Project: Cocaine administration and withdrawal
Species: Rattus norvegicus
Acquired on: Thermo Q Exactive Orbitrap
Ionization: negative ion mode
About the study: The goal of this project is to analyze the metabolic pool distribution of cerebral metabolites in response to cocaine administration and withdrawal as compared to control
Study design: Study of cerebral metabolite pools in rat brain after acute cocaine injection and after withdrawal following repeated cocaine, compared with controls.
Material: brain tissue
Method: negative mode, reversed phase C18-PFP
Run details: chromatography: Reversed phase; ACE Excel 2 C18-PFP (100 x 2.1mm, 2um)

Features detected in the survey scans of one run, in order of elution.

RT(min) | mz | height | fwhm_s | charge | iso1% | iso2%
4.39 | 228.9 | 1.8e4 | 4 | 1 | 17 | -
4.39 | 496.8 | 6.3e3 | 2 | - | - | -
4.39 | 357.4 | 6.0e3 | 3 | - | - | -
4.39 | 390.3 | 5.7e3 | 3 | - | - | -
4.40 | 142.1 | 3.9e4 | 2 | - | - | -
4.40 | 307.2 | 3.5e4 | 2 | 1 | 13 | -
4.40 | 391.0 | 1.7e4 | 2 | - | - | -
4.40 | 413.2 | 1.2e4 | 2 | - | - | -
4.40 | 206.2 | 1.0e4 | 2 | - | - | -
4.40 | 615.3 | 7.0e3 | 3 | - | - | -
4.40 | 365.2 | 6.7e3 | 2 | - | - | -
4.40 | 625.1 | 6.1e3 | 2 | - | - | -
4.40 | 602.6 | 5.8e3 | 3 | - | - | -
4.40 | 431.3 | 5.3e3 | 5 | - | - | -
4.41 | 331.2 | 2.0e4 | 2 | 1 | 28 | -
4.41 | 335.0 | 5.4e3 | 4 | - | - | -
4.42 | 297.3 | 1.3e4 | 2 | - | - | -
4.43 | 330.2 | 7.1e3 | 2 | - | - | -
4.43 | 955.4 | 6.7e3 | 2 | - | - | -
4.43 | 350.3 | 5.9e3 | 3 | - | - | -
4.45 | 970.6 | 8.5e3 | 2 | - | - | -
4.45 | 971.2 | 6.9e3 | 5 | - | - | -
4.46 | 493.3 | 2.6e4 | 2 | - | - | -
4.46 | 235.3 | 2.3e4 | 2 | - | - | -
4.46 | 304.2 | 1.7e4 | 2 | 1 | 19 | 7
4.46 | 466.4 | 9.7e3 | 3 | - | - | -
4.46 | 154.2 | 8.9e3 | 2 | - | - | -
4.46 | 970.3 | 6.9e3 | 4 | - | - | -
4.46 | 515.3 | 6.6e3 | 2 | - | - | -
4.46 | 809.3 | 6.5e3 | 3 | 1 | 33 | -
4.46 | 239.1 | 9.5e3 | 2 | - | - | -
4.46 | 559.1 | 5.7e3 | 2 | - | - | -
4.47 | 338.3 | 6.1e3 | 2 | - | - | -
4.48 | 793.5 | 6.7e3 | 4 | 1 | 70 | -
4.49 | 354.2 | 9.9e3 | 2 | - | - | -
4.50 | 954.9 | 7.1e3 | 2 | 1 | 86 | -
4.50 | 447.3 | 6.6e3 | 4 | - | - | -
4.51 | 555.1 | 7.6e3 | 3 | - | - | -
4.51 | 965.4 | 5.6e3 | 2 | 1 | 75 | -
4.52 | 493.3 | 4.3e4 | 2 | 1 | 32 | 11
4.52 | 235.2 | 3.0e4 | 2 | - | - | -
4.52 | 515.2 | 2.8e4 | 2 | 1 | 16 | 14
4.52 | 528.3 | 1.3e4 | 2 | 1 | 36 | -
4.52 | 599.0 | 9.4e3 | 2 | 1 | 50 | -
4.52 | 704.7 | 7.4e3 | 3 | - | - | -
4.52 | 621.1 | 7.3e3 | 3 | 1 | 62 | -
4.52 | 449.3 | 7.2e3 | 2 | - | - | -
4.52 | 550.4 | 5.7e3 | 2 | - | - | -
4.52 | 727.2 | 5.2e3 | 2 | 1 | 50 | -
4.53 | 390.3 | 6.5e3 | 4 | - | - | -
4.53 | 438.4 | 5.2e3 | 6 | - | - | -
4.53 | 424.3 | 2.6e4 | 2 | 1 | 27 | -
4.53 | 392.3 | 2.5e4 | 2 | 1 | 32 | -
4.53 | 355.2 | 1.8e4 | 2 | 1 | 39 | -
4.53 | 166.1 | 1.5e4 | 2 | - | - | -
4.53 | 461.2 | 6.7e3 | 2 | - | - | -
4.54 | 444.3 | 2.5e4 | 2 | 1 | 42 | 28
4.54 | 367.2 | 9.9e3 | 2 | 1 | 33 | -
4.54 | 466.2 | 6.9e3 | 2 | - | - | -
4.54 | 268.1 | 6.8e3 | 1 | - | - | -
4.54 | 281.2 | 5.6e3 | 4 | - | - | -
4.55 | 341.3 | 1.1e4 | 2 | 1 | 34 | -
4.55 | 244.2 | 5.3e3 | 2 | - | - | -
4.55 | 340.5 | 5.1e3 | 2 | - | - | -
4.56 | 436.3 | 1.1e4 | 2 | - | - | -
4.56 | 761.5 | 9.0e3 | 2 | 1 | 29 | -
4.56 | 607.4 | 5.3e3 | 4 | - | - | -
4.57 | 951.8 | 1.6e4 | 2 | 1 | 70 | -
4.57 | 736.5 | 1.3e4 | 3 | 1 | 35 | -
4.57 | 285.2 | 6.6e3 | 2 | - | - | -
4.57 | 211.1 | 1.9e4 | 2 | 1 | 26 | -
4.57 | 174.2 | 7.7e3 | 2 | - | - | -
4.58 | 246.1 | 1.4e4 | 3 | - | - | -
4.58 | 283.3 | 1.0e4 | 5 | - | - | -
4.58 | 215.2 | 8.0e3 | 2 | - | - | -
4.58 | 505.3 | 6.5e3 | 2 | - | - | -
4.59 | 307.2 | 1.6e4 | 2 | 1 | 21 | -
4.59 | 403.3 | 1.1e4 | 2 | 1 | 32 | -
4.61 | 250.8 | 1.3e4 | 12 | - | - | -
4.61 | 476.3 | 5.9e3 | 3 | - | - | -
4.61 | 497.4 | 7.4e3 | 2 | - | - | -
4.62 | 262.1 | 1.2e4 | 2 | 1 | 30 | -
4.62 | 407.3 | 7.7e3 | 2 | - | - | -
4.62 | 264.1 | 7.0e3 | 1 | - | - | -
4.62 | 269.1 | 5.6e3 | 3 | - | - | -
4.62 | 452.3 | 5.5e3 | 6 | - | - | -
4.63 | 239.2 | 3.1e4 | 2 | 1 | 13 | -
4.63 | 278.2 | 1.3e4 | 3 | 1 | 31 | -
4.63 | 643.5 | 6.1e3 | 4 | - | - | -
4.63 | 406.3 | 5.6e3 | 2 | - | - | -
4.63 | 327.3 | 5.5e3 | 2 | - | - | -
4.64 | 621.5 | 3.7e4 | 2 | - | - | -
4.64 | 187.2 | 8.2e3 | 2 | - | - | -
4.64 | 226.2 | 7.4e3 | 2 | - | - | -
4.64 | 310.2 | 6.7e3 | 2 | - | - | -
4.64 | 609.4 | 6.2e3 | 5 | - | - | -
4.65 | 587.0 | 2.5e4 | 2 | - | - | -
4.65 | 588.0 | 1.9e4 | 2 | 1 | 51 | -
4.65 | 399.1 | 1.7e4 | 4 | - | - | -
4.65 | 504.9 | 1.4e4 | 3 | - | - | -
4.65 | 631.2 | 1.0e4 | 2 | 1 | 31 | -
4.65 | 421.2 | 9.1e3 | 2 | - | - | -
4.65 | 221.2 | 6.3e3 | 2 | - | - | -
4.65 | 801.5 | 6.0e3 | 2 | - | - | -
4.65 | 463.4 | 6.0e3 | 2 | - | - | -
4.65 | 236.1 | 5.4e3 | 2 | - | - | -
4.65 | 474.4 | 5.3e3 | 6 | - | - | -
4.65 | 780.6 | 5.3e3 | 3 | - | - | -
4.66 | 299.3 | 2.1e4 | 2 | - | - | -
4.66 | 398.8 | 1.4e4 | 3 | - | - | -
4.66 | 586.3 | 1.1e4 | 2 | - | - | -
4.66 | 649.4 | 9.7e3 | 3 | - | - | -
4.66 | 781.6 | 7.7e3 | 2 | - | - | -
4.66 | 610.5 | 7.7e3 | 5 | - | - | -
4.66 | 777.3 | 7.4e3 | 2 | 1 | 43 | -
4.66 | 626.6 | 6.7e3 | 3 | - | - | -
4.66 | 338.3 | 6.5e3 | 4 | - | - | -
4.66 | 671.4 | 6.0e3 | 2 | - | - | -
4.66 | 545.2 | 5.2e3 | 7 | - | - | -
4.67 | 439.2 | 1.9e4 | 2 | - | - | -
4.67 | 667.4 | 1.8e4 | 2 | 1 | 27 | 29
4.67 | 227.2 | 9.5e3 | 5 | - | - | -
4.67 | 689.3 | 9.3e3 | 3 | - | - | -
4.67 | 522.8 | 9.3e3 | 4 | - | - | -
4.67 | 604.8 | 8.4e3 | 2 | - | - | -
4.67 | 645.3 | 7.6e3 | 3 | - | - | -
4.67 | 457.2 | 6.9e3 | 3 | - | - | -
4.67 | 627.0 | 6.4e3 | 5 | - | - | -
4.67 | 651.3 | 6.1e3 | 8 | - | - | -
4.67 | 810.3 | 5.7e3 | 5 | - | - | -
4.67 | 417.1 | 1.9e4 | 3 | 1 | 38 | -
4.67 | 241.2 | 1.6e4 | 3 | - | - | -
4.67 | 416.3 | 7.2e3 | 4 | - | - | -
4.67 | 375.2 | 7.2e3 | 3 | - | - | -
4.67 | 522.3 | 7.0e3 | 2 | - | - | -
4.67 | 351.3 | 6.5e3 | 4 | - | - | -
4.67 | 628.2 | 6.4e3 | 4 | - | - | -
4.67 | 879.2 | 5.1e3 | 4 | 1 | 54 | -
4.67 | 436.3 | 5.1e3 | 4 | - | - | -
4.68 | 414.4 | 5.8e3 | 6 | - | - | -
4.69 | 593.2 | 5.8e3 | 3 | 1 | 53 | -
4.70 | 424.3 | 9.1e3 | 3 | - | - | -
4.71 | 948.5 | 9.1e3 | 3 | - | - | -
4.71 | 335.3 | 4.3e4 | 2 | 1 | 21 | -
4.71 | 470.2 | 8.8e3 | 4 | - | - | -
4.71 | 269.1 | 6.4e3 | 3 | - | - | -
4.72 | 448.1 | 1.8e4 | 2 | 1 | 19 | -
4.72 | 440.4 | 8.1e3 | 12 | - | - | -
4.72 | 492.2 | 7.7e3 | 3 | - | - | -
4.72 | 382.2 | 7.5e3 | 2 | 1 | 37 | -
4.72 | 469.6 | 6.1e3 | 2 | - | - | -
4.73 | 357.2 | 1.5e4 | 4 | - | - | -
4.73 | 271.2 | 8.6e3 | 2 | - | - | -
4.73 | 339.3 | 6.7e3 | 2 | - | - | -
4.73 | 189.0 | 5.1e3 | 14 | - | - | -
4.74 | 315.2 | 2.0e4 | 3 | - | - | -
4.74 | 441.0 | 6.7e3 | 3 | - | - | -
4.74 | 487.3 | 6.5e3 | 6 | - | - | -
4.74 | 250.8 | 1.3e4 | 12 | - | - | -
4.74 | 348.5 | 5.2e3 | 8 | - | - | -
4.75 | 378.8 | 7.4e3 | 3 | - | - | -
4.76 | 301.1 | 1.1e4 | 4 | - | - | -
4.76 | 401.0 | 7.9e3 | 7 | - | - | -
4.76 | 438.3 | 5.5e3 | 6 | - | - | -
4.76 | 226.2 | 5.1e3 | 2 | - | - | -
4.77 | 484.7 | 5.1e3 | 8 | - | - | -
4.78 | 425.2 | 2.0e4 | 2 | 1 | 28 | -
4.78 | 431.2 | 7.4e3 | 2 | 1 | 42 | -
4.78 | 303.2 | 7.3e3 | 2 | - | - | -
4.78 | 193.1 | 5.1e3 | 2 | - | - | -
4.79 | 356.4 | 2.4e4 | 2 | - | - | -
4.79 | 281.2 | 1.2e4 | 2 | - | - | -
4.80 | 272.8 | 8.3e3 | 24 | - | - | -
4.81 | 359.3 | 2.9e4 | 2 | 1 | 20 | -
4.81 | 502.3 | 1.0e4 | 2 | - | - | -
4.81 | 374.2 | 3.2e4 | 2 | 1 | 26 | -
4.81 | 227.2 | 1.4e4 | 3 | - | - | -
4.81 | 348.0 | 9.9e3 | 2 | - | - | -
4.81 | 350.1 | 7.9e3 | 2 | - | - | -
4.82 | 611.4 | 6.3e3 | 2 | - | - | -
4.82 | 633.9 | 5.3e3 | 1 | - | - | -
4.83 | 317.2 | 2.0e4 | 2 | - | - | -
4.83 | 294.2 | 8.1e3 | 5 | - | - | -
4.83 | 527.2 | 6.5e3 | 3 | - | - | -
4.83 | 209.1 | 6.2e3 | 3 | - | - | -
4.83 | 471.3 | 5.9e3 | 3 | - | - | -
4.83 | 353.3 | 5.1e3 | 5 | - | - | -
4.84 | 405.3 | 8.0e3 | 3 | - | - | -
4.85 | 345.5 | 2.8e4 | 2 | 1 | 26 | 11
4.85 | 344.5 | 2.4e4 | 3 | - | - | -
4.85 | 343.5 | 1.4e4 | 2 | - | - | -
4.85 | 342.5 | 1.3e4 | 5 | - | - | -
4.85 | 341.4 | 7.5e3 | 2 | - | - | -
4.85 | 338.4 | 6.8e3 | 3 | - | - | -
4.85 | 899.0 | 6.8e3 | 2 | - | - | -
4.85 | 340.3 | 6.6e3 | 6 | - | - | -
4.85 | 512.3 | 5.1e3 | 3 | - | - | -
4.85 | 999.8 | 2.4e4 | 2 | - | - | -
4.85 | 452.3 | 5.7e3 | 3 | - | - | -
4.85 | 339.4 | 5.3e3 | 3 | - | - | -
4.86 | 335.2 | 3.4e4 | 2 | 1 | 23 | -
4.86 | 156.2 | 2.0e4 | 3 | - | - | -
4.86 | 857.0 | 1.9e4 | 2 | 1 | 27 | -
4.86 | 419.1 | 1.2e4 | 2 | - | - | -
4.86 | 388.3 | 9.7e3 | 2 | - | - | -
4.86 | 453.2 | 8.9e3 | 5 | - | - | -
4.86 | 441.3 | 8.4e3 | 2 | 1 | 37 | -
4.86 | 322.4 | 6.8e3 | 3 | - | - | -
4.86 | 876.9 | 6.3e3 | 4 | - | - | -
4.86 | 966.7 | 5.3e3 | 3 | - | - | -
4.87 | 213.1 | 2.8e4 | 3 | 1 | 13 | -
4.87 | 693.6 | 1.7e4 | 2 | 1 | 58 | 20
4.87 | 337.3 | 1.4e4 | 2 | - | - | -
4.87 | 687.3 | 8.1e3 | 4 | - | - | -
4.87 | 197.1 | 7.2e3 | 3 | - | - | -
4.87 | 392.3 | 6.7e3 | 4 | - | - | -
4.87 | 453.5 | 6.3e3 | 7 | - | - | -
4.87 | 272.5 | 5.5e3 | 2 | - | - | -
4.88 | 239.2 | 7.9e3 | 2 | - | - | -
4.88 | 298.3 | 6.8e3 | 3 | - | - | -
4.88 | 455.4 | 3.0e4 | 2 | 1 | 22 | -
4.88 | 287.2 | 2.9e4 | 2 | 1 | 14 | -
4.88 | 348.4 | 8.0e3 | 3 | - | - | -
4.88 | 383.3 | 7.8e3 | 3 | - | - | -
4.88 | 180.1 | 6.9e3 | 2 | - | - | -
4.88 | 477.3 | 5.5e3 | 3 | - | - | -
4.88 | 489.3 | 5.4e3 | 3 | - | - | -
4.89 | 397.3 | 4.3e4 | 2 | - | - | -
4.89 | 481.0 | 1.2e4 | 2 | - | - | -
4.89 | 394.3 | 5.8e3 | 4 | - | - | -
4.90 | 329.2 | 1.6e4 | 2 | 1 | 29 | -
4.90 | 491.2 | 9.9e3 | 2 | - | - | -
4.90 | 357.0 | 9.2e3 | 2 | - | - | -
4.90 | 521.4 | 7.8e3 | 1 | - | - | -
4.90 | 303.1 | 7.8e3 | 2 | - | - | -
4.90 | 502.9 | 7.6e3 | 4 | - | - | -
4.90 | 374.2 | 7.4e3 | 2 | - | - | -
4.90 | 379.0 | 6.9e3 | 3 | - | - | -
4.90 | 523.1 | 6.6e3 | 2 | - | - | -
4.90 | 605.5 | 5.7e3 | 4 | - | - | -
4.90 | 883.2 | 5.3e3 | 3 | - | - | -
4.91 | 236.1 | 3.6e4 | 2 | 1 | 14 | -
4.91 | 381.1 | 2.6e4 | 2 | 1 | 33 | -
4.91 | 979.0 | 1.2e4 | 2 | - | - | -
4.91 | 351.2 | 1.1e4 | 2 | - | - | -
4.91 | 378.3 | 1.0e4 | 2 | - | - | -
4.91 | 195.1 | 9.4e3 | 2 | - | - | -
4.91 | 505.0 | 8.3e3 | 2 | - | - | -
4.91 | 223.1 | 7.3e3 | 2 | - | - | -
4.91 | 235.2 | 6.9e3 | 3 | - | - | -
4.91 | 400.6 | 6.9e3 | 4 | - | - | -
4.91 | 937.8 | 5.7e3 | 3 | - | - | -
4.91 | 127.0 | 5.4e3 | 2 | - | - | -
4.91 | 228.2 | 5.3e3 | 4 | - | - | -
4.91 | 215.2 | 3.7e4 | 2 | 1 | 17 | -
4.91 | 398.3 | 2.2e4 | 3 | - | - | -
4.91 | 257.2 | 1.8e4 | 2 | - | - | -
4.91 | 281.2 | 1.2e4 | 3 | 1 | 18 | -
4.91 | 563.4 | 8.7e3 | 2 | 1 | 40 | -
4.91 | 307.3 | 7.1e3 | 2 | - | - | -
4.91 | 500.7 | 6.0e3 | 2 | - | - | -
4.92 | 260.2 | 1.6e4 | 3 | - | - | -
4.92 | 433.4 | 1.1e4 | 2 | - | - | -
4.92 | 390.2 | 9.2e3 | 3 | - | - | -
4.92 | 746.4 | 5.5e3 | 1 | - | - | -
4.92 | 334.4 | 5.1e3 | 5 | - | - | -
4.93 | 311.2 | 4.3e4 | 6 | 1 | 20 | -
4.93 | 535.4 | 1.4e4 | 3 | 1 | 50 | -
4.93 | 183.2 | 1.1e4 | 4 | - | - | -
4.93 | 483.3 | 9.5e3 | 4 | - | - | -
4.93 | 964.7 | 7.0e3 | 2 | - | - | -
4.93 | 391.3 | 6.6e3 | 6 | - | - | -
4.93 | 434.3 | 5.5e3 | 7 | - | - | -
4.93 | 376.3 | 3.7e4 | 2 | 1 | 24 | -
4.93 | 227.2 | 1.3e4 | 2 | - | - | -
4.93 | 297.2 | 1.3e4 | 2 | - | - | -
4.93 | 299.3 | 9.1e3 | 2 | 1 | 24 | -
4.93 | 360.2 | 7.1e3 | 2 | - | - | -
4.93 | 461.2 | 5.3e3 | 4 | - | - | -
4.95 | 315.3 | 1.9e4 | 2 | 1 | 31 | -
4.95 | 250.3 | 1.6e4 | 4 | - | - | -
4.95 | 341.3 | 1.2e4 | 2 | - | - | -
4.96 | 253.2 | 1.4e4 | 2 | - | - | -
4.96 | 421.3 | 5.4e3 | 5 | - | - | -
4.97 | 407.1 | 1.7e4 | 2 | - | - | -
4.97 | 320.4 | 7.7e3 | 3 | - | - | -
4.97 | 446.3 | 5.3e3 | 5 | - | - | -
4.97 | 309.3 | 1.9e4 | 6 | - | - | -
4.97 | 339.3 | 1.7e4 | 3 | 1 | 32 | -
4.97 | 399.2 | 1.6e4 | 2 | - | - | -
4.97 | 207.0 | 1.1e4 | 3 | - | - | -
4.97 | 400.4 | 1.1e4 | 3 | - | - | -
4.97 | 310.4 | 8.8e3 | 4 | - | - | -
4.97 | 389.3 | 8.3e3 | 2 | - | - | -
4.97 | 931.5 | 6.7e3 | 10 | - | - | -
4.97 | 358.2 | 5.4e3 | 3 | - | - | -
4.97 | 765.6 | 5.2e3 | 2 | 1 | 77 | -
4.98 | 449.3 | 1.9e4 | 2 | - | - | -
4.98 | 380.1 | 1.1e4 | 2 | - | - | -
4.98 | 374.3 | 8.7e3 | 2 | - | - | -
4.98 | 344.3 | 8.7e3 | 5 | - | - | -
4.98 | 998.3 | 8.3e3 | 5 | - | - | -
4.98 | 189.1 | 7.8e3 | 3 | - | - | -
4.98 | 625.2 | 7.5e3 | 3 | - | - | -
4.98 | 583.4 | 7.3e3 | 5 | - | - | -
4.98 | 382.2 | 6.8e3 | 3 | - | - | -
4.99 | 497.2 | 4.0e4 | 3 | 1 | 38 | -
4.99 | 536.3 | 2.8e4 | 2 | 1 | 42 | -
4.99 | 277.2 | 1.8e4 | 2 | - | - | -
4.99 | 325.3 | 1.8e4 | 3 | - | - | -
4.99 | 475.3 | 1.3e4 | 3 | - | - | -
4.99 | 371.2 | 1.0e4 | 2 | - | - | -
4.99 | 602.9 | 9.1e3 | 3 | - | - | -
4.99 | 703.8 | 8.0e3 | 2 | - | - | -
4.99 | 997.6 | 6.5e3 | 2 | - | - | -
4.99 | 488.3 | 6.2e3 | 8 | - | - | -
4.99 | 577.4 | 5.7e3 | 3 | - | - | -
4.99 | 854.3 | 5.5e3 | 4 | - | - | -
5.00 | 422.3 | 4.3e4 | 2 | - | - | -
5.00 | 195.1 | 2.9e4 | 2 | - | - | -
5.00 | 519.2 | 2.2e4 | 3 | 1 | 31 | -
5.00 | 287.2 | 1.0e4 | 5 | - | - | -
5.00 | 598.1 | 7.7e3 | 2 | - | - | -
5.00 | 933.6 | 5.3e3 | 6 | - | - | -
5.00 | 464.4 | 4.6e4 | 2 | 1 | 38 | 17
5.00 | 343.4 | 2.0e4 | 3 | - | - | -
5.00 | 248.3 | 1.8e4 | 3 | - | - | -
5.00 | 486.4 | 1.0e4 | 1 | - | - | -
5.00 | 268.3 | 8.6e3 | 2 | - | - | -
5.00 | 524.3 | 6.8e3 | 3 | - | - | -
5.01 | 490.4 | 2.3e4 | 3 | - | - | -
5.01 | 596.6 | 2.0e4 | 4 | 1 | 30 | -
5.01 | 538.4 | 1.1e4 | 4 | - | - | -
5.01 | 956.9 | 8.3e3 | 2 | - | - | -
5.01 | 912.3 | 7.0e3 | 4 | - | - | -
5.01 | 286.7 | 6.8e3 | 4 | - | - | -
5.01 | 936.3 | 6.7e3 | 3 | - | - | -
5.01 | 965.3 | 6.1e3 | 7 | 1 | 81 | -
5.01 | 620.2 | 5.8e3 | 5 | - | - | -
5.01 | 643.4 | 5.2e3 | 8 | - | - | -
5.01 | 575.8 | 5.1e3 | 4 | - | - | -
5.02 | 943.4 | 3.7e4 | 2 | 1 | 45 | 18
5.02 | 453.2 | 3.5e4 | 2 | 1 | 35 | -
5.02 | 257.3 | 2.5e4 | 2 | 1 | 24 | -
5.02 | 292.1 | 2.4e4 | 2 | - | - | -
5.02 | 539.1 | 2.1e4 | 2 | 1 | 36 | -
5.02 | 513.1 | 2.0e4 | 3 | - | - | -
5.02 | 429.4 | 2.0e4 | 2 | - | - | -
5.02 | 859.7 | 1.9e4 | 2 | 1 | 65 | -
5.02 | 355.2 | 1.3e4 | 2 | - | - | -
5.02 | 903.2 | 1.3e4 | 2 | - | - | -
5.02 | 700.3 | 1.2e4 | 2 | - | - | -
5.02 | 553.2 | 1.1e4 | 4 | - | - | -
5.02 | 923.2 | 1.1e4 | 2 | - | - | -
5.02 | 852.5 | 8.3e3 | 2 | - | - | -
5.02 | 574.8 | 7.9e3 | 4 | - | - | -
5.02 | 457.4 | 7.6e3 | 3 | - | - | -
5.02 | 378.4 | 7.1e3 | 3 | - | - | -
5.02 | 505.3 | 7.0e3 | 3 | - | - | -
5.02 | 629.3 | 6.8e3 | 3 | - | - | -
5.02 | 506.3 | 6.4e3 | 5 | - | - | -
5.02 | 467.2 | 5.8e3 | 6 | - | - | -
5.02 | 855.3 | 5.7e3 | 5 | - | - | -
5.02 | 383.3 | 5.7e3 | 6 | - | - | -
5.03 | 447.1 | 3.7e4 | 2 | 1 | 24 | -
5.03 | 239.1 | 2.4e4 | 3 | - | - | -
5.03 | 313.3 | 2.2e4 | 5 | 1 | 34 | -
5.03 | 215.2 | 1.9e4 | 2 | - | - | -
5.03 | 211.1 | 1.6e4 | 3 | - | - | -
5.03 | 217.2 | 9.8e3 | 2 | - | - | -
5.03 | 900.8 | 7.5e3 | 4 | - | - | -
5.03 | 785.4 | 7.1e3 | 2 | - | - | -
5.03 | 601.1 | 6.6e3 | 5 | - | - | -
5.03 | 549.3 | 5.1e3 | 2 | - | - | -
5.03 | 267.2 | 4.1e4 | 6 | - | - | -
5.03 | 194.9 | 2.3e4 | 2 | - | - | -
5.03 | 271.3 | 2.3e4 | 2 | - | - | -
5.03 | 449.2 | 2.2e4 | 2 | 1 | 44 | -
5.03 | 341.3 | 2.1e4 | 2 | 1 | 35 | -
5.03 | 530.7 | 9.1e3 | 3 | - | - | -
5.03 | 373.3 | 9.0e3 | 5 | - | - | -
5.03 | 942.3 | 5.9e3 | 5 | - | - | -
5.03 | 883.3 | 5.0e3 | 2 | - | - | -
5.04 | 285.1 | 3.6e4 | 3 | - | - | -
5.04 | 299.0 | 3.4e4 | 2 | 1 | 29 | -
5.04 | 227.1 | 3.1e4 | 2 | 1 | 19 | -
5.04 | 235.2 | 2.5e4 | 3 | 1 | 21 | -
5.04 | 849.2 | 9.6e3 | 3 | - | - | -
5.04 | 884.8 | 9.3e3 | 5 | - | - | -
5.04 | 357.2 | 8.7e3 | 7 | - | - | -
5.04 | 757.2 | 6.5e3 | 3 | - | - | -
5.04 | 926.2 | 6.4e3 | 5 | - | - | -
5.04 | 847.2 | 6.1e3 | 3 | - | - | -
5.04 | 151.1 | 5.8e3 | 4 | - | - | -
5.04 | 954.6 | 5.7e3 | 5 | - | - | -
5.04 | 962.2 | 5.7e3 | 6 | - | - | -
5.05 | 607.5 | 2.5e4 | 2 | - | - | -
5.05 | 608.6 | 1.7e4 | 2 | - | - | -
5.05 | 417.2 | 1.1e4 | 2 | - | - | -
5.06 | 353.2 | 1.4e4 | 3 | - | - | -
